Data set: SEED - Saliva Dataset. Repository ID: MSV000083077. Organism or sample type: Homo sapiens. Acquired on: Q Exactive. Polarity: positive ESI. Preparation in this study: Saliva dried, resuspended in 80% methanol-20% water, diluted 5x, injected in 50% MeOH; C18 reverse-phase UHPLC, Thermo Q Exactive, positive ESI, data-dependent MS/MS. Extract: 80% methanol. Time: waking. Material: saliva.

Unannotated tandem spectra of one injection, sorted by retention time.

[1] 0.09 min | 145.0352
strong (>30%): 84.9598 122.0192
medium (5-30%): 97.0076 102.9703 120.9808 121.9662
weak (<5%): 56.9653

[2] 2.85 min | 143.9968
strong (>30%): 79.0180 84.9598 122.0192
medium (5-30%): 56.9653 88.0232 102.9703 120.0236 120.9808
weak (<5%): 70.0127 97.0077 121.9662 134.0126

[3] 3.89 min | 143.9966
strong (>30%): 79.0181 84.9598 88.0232 122.0192
medium (5-30%): 56.9653 70.0129 102.9703 120.0236 120.9807 121.9662
weak (<5%): 97.0078 97.0284 134.0126

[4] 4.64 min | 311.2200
strong (>30%): 311.2181
medium (5-30%): 67.0545 76.0396 81.0699 91.0544 95.0854 119.0849 121.1011 131.0845 135.1168 145.0714 257.7513 293.2089

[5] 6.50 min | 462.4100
strong (>30%): 462.4152
medium (5-30%): 102.0913 164.1284
weak (<5%): 59.0496 379.1237

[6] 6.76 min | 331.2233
strong (>30%): 331.2243
medium (5-30%): 149.0597
weak (<5%): 67.0543 282.1958 308.8988

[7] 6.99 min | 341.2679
strong (>30%): 341.2658
medium (5-30%): 69.0702 83.0856 93.0701 95.0855 153.1271 265.2521
weak (<5%): 54.9838 55.0547 57.0705 62.8933 67.0545 69.9273 81.0699 92.0965 97.0649 97.1009 109.1015 121.1009 170.9580 253.9575 295.2634

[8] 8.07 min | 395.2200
strong (>30%): 116.9720 173.0110 174.9899 177.0056 189.0055 313.1665 331.1774 349.1892
medium (5-30%): 116.9843 131.0004 145.0158 158.9953 170.9949 181.0516 185.0111 187.0257 191.0217 199.0261 203.0211 209.0838 332.1803 367.1996

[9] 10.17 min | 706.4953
strong (>30%): 439.2057 495.2658 551.3279 607.3914
medium (5-30%): 61.0166 112.0933 118.8648 280.9918 383.1406 608.3852

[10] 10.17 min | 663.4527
strong (>30%): 383.1407 439.2048 495.2665 551.3262 607.3920
medium (5-30%): 57.0704 59.0494 64.0679 172.0428 218.1733 327.0787 496.2676

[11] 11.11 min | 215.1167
strong (>30%): 132.0554 133.0638 173.0822 174.0900
medium (5-30%): 92.0369 175.0987 188.1054
weak (<5%): 87.1067 91.0295 134.0707 178.0073

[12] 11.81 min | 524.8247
strong (>30%): 184.8889 252.8763 320.8637
medium (5-30%): 90.9764
weak (<5%): 55.9772 113.9527 204.9093 311.0149 370.0759 407.7710

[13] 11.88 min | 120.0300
strong (>30%): 85.0069 88.0043 89.0020 97.0096 98.0072 113.9636 117.9595
medium (5-30%): 72.9374 78.9308 91.9641 96.9411 114.9803 115.9641
weak (<5%): 67.9352 89.9636 90.0006 90.9476 94.0121 96.0092 105.0152 106.0145 116.9720

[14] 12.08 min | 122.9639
strong (>30%): 56.9652 79.0179
medium (5-30%): 70.0128 88.0231
